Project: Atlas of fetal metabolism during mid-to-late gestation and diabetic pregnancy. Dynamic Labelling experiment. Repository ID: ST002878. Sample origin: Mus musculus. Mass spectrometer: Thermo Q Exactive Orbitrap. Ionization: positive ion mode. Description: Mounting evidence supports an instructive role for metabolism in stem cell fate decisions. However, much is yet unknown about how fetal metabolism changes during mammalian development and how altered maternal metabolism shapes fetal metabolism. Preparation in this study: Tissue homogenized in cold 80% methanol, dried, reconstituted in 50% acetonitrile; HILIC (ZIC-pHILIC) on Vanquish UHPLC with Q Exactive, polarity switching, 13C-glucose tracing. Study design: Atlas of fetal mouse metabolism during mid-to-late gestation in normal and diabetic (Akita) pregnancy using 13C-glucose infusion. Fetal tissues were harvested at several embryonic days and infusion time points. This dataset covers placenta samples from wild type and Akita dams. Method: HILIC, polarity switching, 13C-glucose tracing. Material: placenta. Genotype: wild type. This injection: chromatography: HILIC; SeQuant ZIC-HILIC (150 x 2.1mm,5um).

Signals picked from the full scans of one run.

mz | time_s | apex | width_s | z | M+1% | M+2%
95.0858 | 831 | 2.8e4 | 27 | - | - | -
104.1130 | 831 | 2.8e4 | 23 | - | - | -
104.1164 | 831 | 1.5e4 | 27 | - | - | -
104.0998 | 831 | 1.2e4 | 26 | - | - | -
104.0971 | 831 | 8.5e3 | 30 | - | - | -
104.0223 | 831 | 6.4e3 | 23 | - | - | -
104.1228 | 831 | 6.4e3 | 23 | - | - | -
340.8809 | 834 | 1.5e4 | 164 | - | - | -
151.6252 | 834 | 8.0e3 | 27 | - | - | -
128.0817 | 834 | 5.0e3 | 531 | - | - | -
402.0142 | 834 | 4.9e3 | 107 | - | - | -
445.1178 | 834 | 3.8e3 | 23 | - | - | -
376.0164 | 834 | 3.4e3 | 110 | - | - | -
104.0954 | 838 | 2.0e4 | 20 | - | - | -
296.0506 | 838 | 1.4e4 | 240 | - | - | -
317.9959 | 838 | 7.9e3 | 167 | - | - | -
108.0809 | 838 | 6.6e3 | 533 | - | - | -
292.8751 | 838 | 6.5e3 | 60 | - | - | -
292.0344 | 838 | 5.5e3 | 47 | - | - | -
264.8883 | 838 | 5.3e3 | 120 | - | - | -
101.0712 | 838 | 4.2e3 | 94 | - | - | -
124.0867 | 838 | 4.0e3 | 23 | - | - | -
502.8026 | 838 | 3.9e3 | 27 | - | - | -
199.0958 | 838 | 3.3e3 | 33 | - | - | -
424.8611 | 838 | 3.2e3 | 16 | - | - | -
104.1140 | 841 | 1.7e4 | 23 | - | - | -
277.1984 | 841 | 1.4e4 | 806 | - | - | -
104.1194 | 841 | 1.2e4 | 27 | - | - | -
266.9137 | 841 | 9.1e3 | 196 | - | - | -
104.0924 | 841 | 6.8e3 | 17 | - | - | -
421.1718 | 841 | 5.4e3 | 380 | - | - | -
117.0910 | 841 | 4.4e3 | 377 | - | - | -
165.0907 | 841 | 3.7e3 | 263 | - | - | -
382.8752 | 841 | 3.7e3 | 91 | - | - | -
182.0842 | 841 | 3.1e3 | 30 | - | - | -
344.8894 | 841 | 3.0e3 | 47 | - | - | -
332.8673 | 844 | 5.9e3 | 70 | - | - | -
709.7886 | 844 | 5.8e3 | 36 | - | - | -
178.9556 | 844 | 5.2e3 | 50 | - | - | -
208.9338 | 844 | 4.3e3 | 217 | - | - | -
366.8705 | 844 | 4.2e3 | 40 | - | - | -
382.8445 | 844 | 4.1e3 | 40 | - | - | -
250.9990 | 844 | 2.5e3 | 20 | - | - | -
262.1429 | 851 | 3.6e3 | 30 | - | - | -
112.1155 | 854 | 7.8e3 | 70 | - | - | -
271.2258 | 854 | 3.2e3 | 44 | - | - | -
96.0447 | 854 | 3.1e3 | 37 | - | - | -
112.1081 | 858 | 8.4e3 | 78 | - | - | -
230.9159 | 858 | 5.3e3 | 180 | - | - | -
193.1582 | 858 | 3.5e3 | 234 | - | - | -
423.9592 | 858 | 3.3e3 | 24 | - | - | -
240.1700 | 858 | 3.2e3 | 47 | - | - | -
87.0444 | 858 | 2.9e3 | 27 | - | - | -
283.2817 | 861 | 3.4e3 | 17 | - | - | -
110.1047 | 861 | 3.3e3 | 276 | - | - | -
225.1841 | 861 | 2.3e3 | 47 | - | - | -
247.1777 | 864 | 5.5e3 | 27 | - | - | -
146.9253 | 864 | 4.5e3 | 164 | - | - | -
290.1700 | 864 | 3.4e3 | 17 | - | - | -
160.9011 | 864 | 3.1e3 | 40 | - | - | -
280.2626 | 864 | 3.0e3 | 81 | - | - | -
130.0319 | 864 | 2.9e3 | 67 | - | - | -
151.0863 | 864 | 2.8e3 | 117 | - | - | -
213.0938 | 868 | 2.3e4 | 13 | - | - | -
123.5942 | 868 | 7.1e3 | 17 | - | - | -
268.1622 | 868 | 5.8e3 | 20 | - | - | -
140.9587 | 868 | 4.4e3 | 240 | - | - | -
446.8442 | 868 | 3.9e3 | 30 | - | - | -
229.1538 | 868 | 3.1e3 | 17 | - | - | -
120.0235 | 871 | 6.2e4 | 133 | - | - | -
144.1129 | 871 | 5.4e4 | 23 | 1 | 9 | -
190.1313 | 871 | 3.3e4 | 23 | - | - | -
404.1737 | 871 | 2.4e4 | 37 | 1 | 22 | -
400.2214 | 871 | 2.2e4 | 27 | 1 | 20 | -
211.1163 | 871 | 1.9e4 | 23 | - | - | -
172.1076 | 871 | 1.6e4 | 23 | - | - | -
460.8211 | 871 | 5.9e3 | 361 | - | - | -
202.9331 | 871 | 5.5e3 | 71 | - | - | -
194.0781 | 871 | 4.6e3 | 67 | - | - | -
332.1842 | 871 | 4.2e3 | 439 | - | - | -
139.1227 | 871 | 3.6e3 | 187 | - | - | -
278.9022 | 871 | 3.3e3 | 97 | - | - | -
103.0868 | 871 | 3.0e3 | 61 | - | - | -
115.0503 | 871 | 2.8e3 | 54 | - | - | -
251.1593 | 874 | 1.8e4 | 27 | - | - | -
233.0976 | 874 | 7.7e3 | 23 | - | - | -
126.1025 | 874 | 5.3e3 | 33 | - | - | -
110.0966 | 874 | 3.7e3 | 104 | - | - | -
233.1236 | 874 | 3.7e3 | 13 | - | - | -
194.1366 | 874 | 3.4e3 | 30 | - | - | -
72.0449 | 874 | 3.1e3 | 77 | - | - | -
300.8840 | 874 | 2.9e3 | 77 | - | - | -
138.0659 | 874 | 2.3e3 | 23 | - | - | -
212.1115 | 878 | 6.9e3 | 80 | - | - | -
257.1794 | 878 | 6.0e3 | 27 | - | - | -
122.0712 | 878 | 6.0e3 | 50 | - | - | -
357.9880 | 878 | 5.3e3 | 170 | - | - | -
121.9661 | 878 | 4.2e3 | 259 | - | - | -
93.0702 | 878 | 3.5e3 | 77 | - | - | -
366.8694 | 878 | 3.1e3 | 30 | - | - | -
255.2308 | 878 | 3.0e3 | 37 | - | - | -
170.0810 | 878 | 2.8e3 | 17 | - | - | -
404.8575 | 878 | 2.7e3 | 24 | - | - | -
149.0199 | 878 | 2.5e3 | 44 | - | - | -
265.1108 | 881 | 8.7e3 | 47 | - | - | -
133.0970 | 881 | 3.5e3 | 91 | - | - | -
204.9222 | 881 | 3.5e3 | 67 | - | - | -
112.1176 | 881 | 2.9e3 | 37 | - | - | -
253.1790 | 881 | 2.8e3 | 40 | - | - | -
454.8687 | 884 | 5.0e3 | 512 | - | - | -
264.1585 | 884 | 2.8e3 | 44 | - | - | -
370.1848 | 884 | 2.7e3 | 74 | - | - | -
212.1638 | 888 | 3.4e3 | 252 | - | - | -
212.0781 | 891 | 1.1e4 | 94 | - | - | -
304.8985 | 891 | 5.4e3 | 247 | - | - | -
398.8732 | 891 | 3.4e3 | 114 | - | - | -
172.1692 | 891 | 3.0e3 | 57 | - | - | -
376.8997 | 891 | 2.9e3 | 17 | - | - | -
318.8991 | 891 | 2.8e3 | 61 | - | - | -
116.9620 | 891 | 2.5e3 | 47 | - | - | -
162.0758 | 891 | 2.4e3 | 50 | - | - | -
252.1625 | 895 | 1.8e4 | 34 | - | - | -
126.0535 | 895 | 3.4e3 | 140 | - | - | -
95.0607 | 898 | 5.8e4 | 50 | - | - | -
192.1226 | 898 | 4.6e3 | 24 | - | - | -
476.8500 | 898 | 4.0e3 | 94 | - | - | -
171.1201 | 898 | 3.0e3 | 27 | - | - | -
213.0355 | 898 | 2.9e3 | 60 | - | - | -
193.1219 | 898 | 2.7e3 | 20 | - | - | -
202.1067 | 898 | 2.4e3 | 47 | - | - | -
120.0235 | 901 | 7.1e4 | 30 | - | - | -
422.8371 | 901 | 3.3e3 | 27 | - | - | -
502.8030 | 901 | 3.1e3 | 71 | - | - | -
199.1323 | 901 | 2.6e3 | 30 | - | - | -
446.8438 | 901 | 2.6e3 | 34 | - | - | -
212.1176 | 901 | 2.4e3 | 17 | - | - | -
136.1118 | 905 | 2.4e3 | 30 | - | - | -
423.9591 | 908 | 3.4e3 | 57 | - | - | -
252.1435 | 908 | 2.5e3 | 30 | - | - | -
200.1837 | 911 | 3.0e3 | 13 | - | - | -
200.1278 | 911 | 3.0e3 | 84 | - | - | -
240.9177 | 911 | 2.9e3 | 50 | - | - | -
396.9150 | 911 | 2.4e3 | 24 | - | - | -
147.0761 | 915 | 3.4e3 | 91 | - | - | -
160.9012 | 915 | 3.3e3 | 23 | - | - | -
262.1429 | 915 | 3.1e3 | 84 | - | - | -
276.9404 | 915 | 2.9e3 | 44 | - | - | -
139.0863 | 915 | 2.5e3 | 34 | - | - | -
212.0612 | 918 | 3.5e3 | 54 | - | - | -
186.1850 | 918 | 3.2e3 | 256 | - | - | -
232.0399 | 922 | 3.1e3 | 40 | - | - | -
388.2527 | 922 | 2.9e3 | 90 | - | - | -
97.0399 | 922 | 2.8e3 | 47 | - | - | -
292.8752 | 922 | 2.8e3 | 20 | - | - | -
126.0661 | 922 | 2.4e3 | 44 | - | - | -
171.1007 | 925 | 4.4e3 | 97 | - | - | -
209.1536 | 925 | 3.5e3 | 50 | - | - | -
151.0751 | 925 | 3.3e3 | 84 | - | - | -
199.1435 | 925 | 3.1e3 | 50 | - | - | -
98.0715 | 925 | 2.9e3 | 66 | - | - | -
234.9509 | 925 | 2.8e3 | 67 | - | - | -
120.1019 | 925 | 2.6e3 | 24 | - | - | -
225.1841 | 925 | 2.6e3 | 23 | - | - | -
130.9576 | 925 | 2.4e3 | 47 | - | - | -
344.8876 | 928 | 3.5e3 | 53 | - | - | -
195.9823 | 928 | 2.5e3 | 20 | - | - | -
612.8157 | 928 | 2.5e3 | 27 | - | - | -
103.0868 | 932 | 3.2e3 | 20 | - | - | -
224.1271 | 932 | 2.7e3 | 114 | - | - | -
554.8128 | 932 | 2.3e3 | 30 | - | - | -
212.0734 | 935 | 4.8e3 | 30 | - | - | -
130.1225 | 935 | 3.1e3 | 76 | - | - | -
136.0867 | 935 | 2.9e3 | 23 | - | - | -
213.1479 | 935 | 2.7e3 | 27 | - | - | -
191.1637 | 935 | 2.6e3 | 53 | - | - | -
406.2210 | 935 | 2.5e3 | 97 | - | - | -
116.9620 | 935 | 2.4e3 | 23 | - | - | -
187.0962 | 938 | 3.8e3 | 170 | - | - | -
88.0219 | 938 | 3.0e3 | 87 | - | - | -
544.8039 | 938 | 2.4e3 | 23 | - | - | -
126.0547 | 942 | 3.6e3 | 103 | - | - | -
120.0236 | 945 | 8.4e4 | 43 | - | - | -
206.9426 | 945 | 2.8e3 | 40 | - | - | -
148.0601 | 945 | 2.7e3 | 60 | - | - | -
291.1694 | 945 | 2.6e3 | 40 | - | - | -
120.0556 | 948 | 3.3e3 | 236 | - | - | -
452.3198 | 948 | 2.9e3 | 33 | - | - | -
214.9835 | 948 | 2.9e3 | 77 | - | - | -
231.1335 | 948 | 2.5e3 | 23 | - | - | -
95.0607 | 952 | 5.8e4 | 17 | - | - | -
422.8371 | 952 | 3.0e3 | 53 | - | - | -
240.1701 | 952 | 2.2e3 | 26 | - | - | -
141.1020 | 955 | 3.4e3 | 170 | - | - | -
124.9374 | 955 | 2.6e3 | 23 | - | - | -
154.1223 | 955 | 2.3e3 | 50 | - | - | -
161.1394 | 958 | 2.9e3 | 23 | - | - | -
95.0607 | 961 | 5.9e4 | 43 | - | - | -
292.0347 | 961 | 3.7e3 | 47 | - | - | -
252.1435 | 961 | 2.7e3 | 37 | - | - | -
288.1433 | 961 | 2.6e3 | 26 | - | - | -
292.8753 | 961 | 2.5e3 | 30 | - | - | -
130.0650 | 961 | 2.4e3 | 20 | - | - | -
199.9968 | 961 | 2.3e3 | 23 | - | - | -
213.0939 | 965 | 2.4e4 | 20 | - | - | -
112.1162 | 965 | 6.2e3 | 123 | - | - | -
366.8687 | 965 | 3.9e3 | 218 | - | - | -
247.1644 | 965 | 3.0e3 | 40 | - | - | -
147.0762 | 965 | 3.0e3 | 60 | - | - | -
130.0320 | 965 | 2.8e3 | 87 | - | - | -
138.0660 | 965 | 2.8e3 | 30 | - | - | -
177.1019 | 968 | 1.6e4 | 63 | - | - | -
156.9903 | 968 | 3.4e3 | 141 | - | - | -
299.2570 | 968 | 3.2e3 | 66 | - | - | -
166.0859 | 968 | 2.9e3 | 114 | - | - | -
294.2054 | 968 | 2.9e3 | 66 | - | - | -
212.0808 | 971 | 1.5e4 | 83 | - | - | -
187.1325 | 971 | 2.3e3 | 40 | - | - | -
213.1842 | 975 | 3.2e3 | 20 | - | - | -
163.1155 | 978 | 3.3e3 | 110 | - | - | -
202.1068 | 978 | 3.1e3 | 40 | - | - | -
170.0809 | 978 | 3.1e3 | 80 | - | - | -
93.0702 | 978 | 3.1e3 | 83 | - | - | -
182.1173 | 978 | 2.5e3 | 20 | - | - | -
423.1810 | 978 | 2.0e3 | 33 | - | - | -
212.0807 | 981 | 1.4e4 | 17 | - | - | -
200.1278 | 981 | 3.1e3 | 33 | - | - | -
253.1790 | 981 | 3.0e3 | 83 | - | - | -
167.1427 | 981 | 2.9e3 | 23 | - | - | -
171.1201 | 981 | 2.7e3 | 73 | - | - | -
382.8750 | 981 | 2.5e3 | 47 | - | - | -
225.1840 | 985 | 2.8e3 | 47 | - | - | -
379.8728 | 985 | 2.7e3 | 70 | - | - | -
234.0887 | 988 | 4.1e3 | 157 | - | - | -
300.2007 | 988 | 3.5e3 | 37 | - | - | -
240.1702 | 988 | 3.4e3 | 63 | - | - | -
110.0966 | 988 | 3.3e3 | 40 | - | - | -
369.0218 | 988 | 3.3e3 | 43 | - | - | -
271.2257 | 988 | 2.8e3 | 33 | - | - | -
240.9427 | 988 | 2.7e3 | 40 | - | - | -
160.9011 | 988 | 2.3e3 | 37 | - | - | -
228.0059 | 991 | 3.9e3 | 193 | - | - | -
101.0712 | 991 | 3.4e3 | 66 | - | - | -
137.0707 | 991 | 3.0e3 | 33 | - | - | -
278.9020 | 991 | 2.3e3 | 30 | - | - | -
212.0596 | 995 | 4.8e3 | 43 | - | - | -
280.0957 | 995 | 4.5e3 | 510 | - | - | -
261.1588 | 995 | 3.0e3 | 33 | - | - | -
203.0522 | 995 | 2.3e3 | 47 | - | - | -
130.0649 | 995 | 2.3e3 | 30 | - | - | -
100.1123 | 998 | 2.7e4 | 80 | - | - | -
178.9858 | 998 | 4.1e3 | 210 | - | - | -
344.8861 | 998 | 3.3e3 | 27 | - | - | -
264.1584 | 998 | 3.3e3 | 30 | - | - | -
209.1537 | 998 | 3.1e3 | 122 | - | - | -
195.9823 | 998 | 2.6e3 | 23 | - | - | -
102.1280 | 1001 | 3.3e3 | 214 | - | - | -
496.8682 | 1001 | 3.1e3 | 53 | - | - | -
191.1636 | 1001 | 3.0e3 | 90 | - | - | -
571.9498 | 1001 | 2.9e3 | 17 | - | - | -
218.9359 | 1001 | 2.8e3 | 57 | - | - | -
376.8900 | 1005 | 4.0e3 | 387 | - | - | -
231.1334 | 1005 | 2.8e3 | 37 | - | - | -
200.1837 | 1005 | 2.7e3 | 83 | - | - | -
313.9328 | 1005 | 2.6e3 | 40 | - | - | -
438.8397 | 1008 | 1.3e4 | 508 | - | - | -
83.0859 | 1008 | 5.6e3 | 106 | - | - | -
353.9198 | 1008 | 3.5e3 | 73 | - | - | -
156.9902 | 1008 | 3.1e3 | 40 | - | - | -
663.9655 | 1008 | 3.1e3 | 96 | - | - | -
136.0867 | 1008 | 3.0e3 | 33 | - | - | -
372.0321 | 1008 | 2.8e3 | 27 | - | - | -
245.1489 | 1008 | 2.4e3 | 33 | - | - | -
238.1792 | 1011 | 4.6e3 | 387 | - | - | -
157.9882 | 1011 | 3.9e3 | 230 | - | - | -
213.1115 | 1011 | 2.8e3 | 50 | - | - | -
188.1282 | 1015 | 3.9e3 | 263 | - | - | -
197.1167 | 1015 | 2.9e3 | 103 | - | - | -
207.1739 | 1015 | 2.5e3 | 33 | - | - | -
149.0957 | 1015 | 2.4e3 | 30 | - | - | -
162.0758 | 1018 | 3.2e3 | 36 | - | - | -
123.0552 | 1021 | 2.8e4 | 83 | - | - | -
224.1271 | 1021 | 2.9e3 | 96 | - | - | -
291.1693 | 1021 | 2.9e3 | 46 | - | - | -
153.0656 | 1021 | 2.6e3 | 53 | - | - | -
136.0213 | 1025 | 4.3e4 | 173 | - | - | -
255.0967 | 1025 | 9.2e3 | 46 | - | - | -
316.1872 | 1025 | 4.7e3 | 345 | - | - | -
476.8504 | 1025 | 3.6e3 | 126 | - | - | -
223.0956 | 1025 | 2.8e3 | 23 | - | - | -
213.0356 | 1025 | 2.4e3 | 29 | - | - | -
177.1272 | 1028 | 3.8e3 | 224 | - | - | -
195.1377 | 1028 | 3.6e3 | 213 | - | - | -
87.0444 | 1028 | 3.2e3 | 172 | - | - | -
398.8730 | 1028 | 2.9e3 | 89 | - | - | -
439.8394 | 1028 | 2.8e3 | 106 | - | - | -
214.1791 | 1028 | 2.4e3 | 33 | - | - | -
133.0857 | 1031 | 3.4e3 | 173 | - | - | -
213.1478 | 1031 | 3.4e3 | 26 | - | - | -
152.0703 | 1031 | 3.1e3 | 180 | - | - | -
298.9139 | 1034 | 2.6e3 | 33 | - | - | -
234.0881 | 1038 | 4.0e3 | 26 | - | - | -
298.9220 | 1038 | 3.9e3 | 221 | 3 | 78 | -
146.9253 | 1038 | 3.4e3 | 69 | - | - | -
687.9240 | 1038 | 3.2e3 | 30 | - | - | -
572.8242 | 1038 | 3.2e3 | 56 | - | - | -
216.0946 | 1038 | 3.1e3 | 86 | - | - | -
194.1366 | 1038 | 3.0e3 | 63 | - | - | -
200.9383 | 1038 | 2.6e3 | 20 | - | - | -
73.0653 | 1038 | 2.5e3 | 50 | - | - | -
452.3198 | 1041 | 3.0e3 | 23 | - | - | -
130.1224 | 1041 | 3.0e3 | 20 | - | - | -
126.0525 | 1044 | 2.6e3 | 26 | - | - | -
140.1067 | 1048 | 3.3e3 | 279 | - | - | -
147.0761 | 1048 | 3.2e3 | 46 | - | - | -
496.8682 | 1048 | 3.2e3 | 36 | - | - | -
357.9881 | 1048 | 3.1e3 | 46 | - | - | -
230.9159 | 1048 | 2.9e3 | 36 | - | - | -
240.1222 | 1048 | 2.5e3 | 23 | - | - | -
422.8631 | 1051 | 1.0e4 | 538 | - | - | -
96.0447 | 1051 | 2.7e3 | 33 | - | - | -
199.1435 | 1054 | 3.3e3 | 113 | - | - | -
571.9492 | 1054 | 3.0e3 | 43 | - | - | -
95.0606 | 1058 | 5.7e4 | 13 | - | - | -
166.0859 | 1058 | 3.4e3 | 56 | - | - | -
98.0715 | 1058 | 3.4e3 | 79 | - | - | -
288.1432 | 1058 | 3.1e3 | 23 | - | - | -
198.9998 | 1058 | 2.9e3 | 86 | - | - | -
300.2007 | 1058 | 2.9e3 | 30 | - | - | -
261.1588 | 1058 | 2.7e3 | 53 | - | - | -
356.8903 | 1058 | 2.7e3 | 43 | - | - | -
201.1118 | 1058 | 2.4e3 | 20 | - | - | -
379.8727 | 1058 | 2.4e3 | 33 | - | - | -
151.0863 | 1061 | 3.2e3 | 66 | - | - | -
136.0867 | 1061 | 2.7e3 | 20 | - | - | -
283.2818 | 1061 | 2.4e3 | 23 | - | - | -
314.1781 | 1064 | 4.0e3 | 76 | - | - | -
567.9786 | 1064 | 3.5e3 | 40 | - | - | -
160.9667 | 1064 | 2.2e3 | 17 | - | - | -
202.0679 | 1068 | 6.9e3 | 419 | - | - | -
344.2267 | 1068 | 3.3e3 | 253 | - | - | -
158.0962 | 1068 | 3.3e3 | 46 | - | - | -
228.0058 | 1068 | 3.2e3 | 53 | - | - | -
100.9792 | 1068 | 2.8e3 | 26 | - | - | -
171.1201 | 1068 | 2.7e3 | 63 | - | - | -
145.0968 | 1068 | 2.6e3 | 30 | - | - | -
188.0915 | 1068 | 2.6e3 | 43 | - | - | -
102.0132 | 1071 | 5.9e4 | 186 | - | - | -
95.0606 | 1071 | 5.6e4 | 13 | - | - | -
112.0758 | 1071 | 6.7e3 | 92 | - | - | -
179.1063 | 1071 | 3.2e3 | 83 | - | - | -
322.8781 | 1074 | 4.9e3 | 469 | - | - | -
139.1227 | 1074 | 2.8e3 | 17 | - | - | -
136.0213 | 1078 | 4.3e4 | 17 | - | - | -
422.8373 | 1078 | 3.5e3 | 40 | - | - | -
126.0535 | 1078 | 3.0e3 | 105 | - | - | -
206.9425 | 1078 | 2.8e3 | 36 | - | - | -
388.2527 | 1078 | 2.8e3 | 73 | - | - | -
148.0601 | 1078 | 2.7e3 | 16 | - | - | -
116.9620 | 1078 | 2.6e3 | 36 | - | - | -
141.1271 | 1081 | 3.0e3 | 46 | - | - | -
214.1792 | 1081 | 2.8e3 | 23 | - | - | -
140.9588 | 1084 | 3.6e3 | 49 | - | - | -
284.9196 | 1087 | 3.9e3 | 305 | - | - | -
153.0655 | 1087 | 3.3e3 | 16 | - | - | -
454.8545 | 1087 | 3.0e3 | 26 | - | - | -
133.0857 | 1087 | 2.7e3 | 69 | - | - | -
143.0367 | 1091 | 4.2e3 | 33 | - | - | -
445.1183 | 1091 | 3.4e3 | 193 | - | - | -
392.2859 | 1091 | 3.3e3 | 155 | - | - | -
191.1636 | 1091 | 2.8e3 | 23 | - | - | -
439.8392 | 1094 | 3.3e3 | 43 | - | - | -
202.1068 | 1094 | 3.3e3 | 88 | - | - | -
227.2001 | 1097 | 4.2e3 | 289 | - | - | -
157.1696 | 1097 | 4.2e3 | 85 | - | - | -
136.1118 | 1097 | 2.9e3 | 75 | - | - | -
181.1583 | 1097 | 2.4e3 | 33 | - | - | -
102.0132 | 1100 | 6.4e4 | 20 | - | - | -
136.0213 | 1100 | 4.2e4 | 26 | - | - | -
212.0808 | 1100 | 1.8e4 | 161 | - | - | -
278.9145 | 1100 | 5.6e3 | 512 | - | - | -
206.0665 | 1100 | 4.3e3 | 525 | - | - | -
130.1224 | 1100 | 3.4e3 | 56 | - | - | -
85.0652 | 1100 | 3.1e3 | 56 | - | - | -
105.0700 | 1100 | 3.0e3 | 43 | - | - | -
298.9139 | 1100 | 2.5e3 | 30 | - | - | -
95.0607 | 1104 | 5.8e4 | 127 | - | - | -
262.1428 | 1104 | 3.7e3 | 85 | - | - | -
155.0812 | 1104 | 3.5e3 | 26 | - | - | -
102.1280 | 1104 | 2.5e3 | 20 | - | - | -
571.9493 | 1104 | 2.4e3 | 23 | - | - | -
322.9042 | 1107 | 3.7e3 | 161 | - | - | -
172.1691 | 1107 | 3.5e3 | 204 | - | - | -
138.0911 | 1107 | 3.2e3 | 89 | - | - | -
112.0757 | 1110 | 6.2e3 | 29 | - | - | -
170.0809 | 1110 | 2.6e3 | 26 | - | - | -
148.0602 | 1110 | 2.6e3 | 26 | - | - | -
534.8395 | 1114 | 3.9e3 | 66 | - | - | -
197.1167 | 1114 | 3.3e3 | 56 | - | - | -
116.9620 | 1117 | 3.0e3 | 42 | - | - | -
141.0543 | 1120 | 2.8e3 | 59 | - | - | -
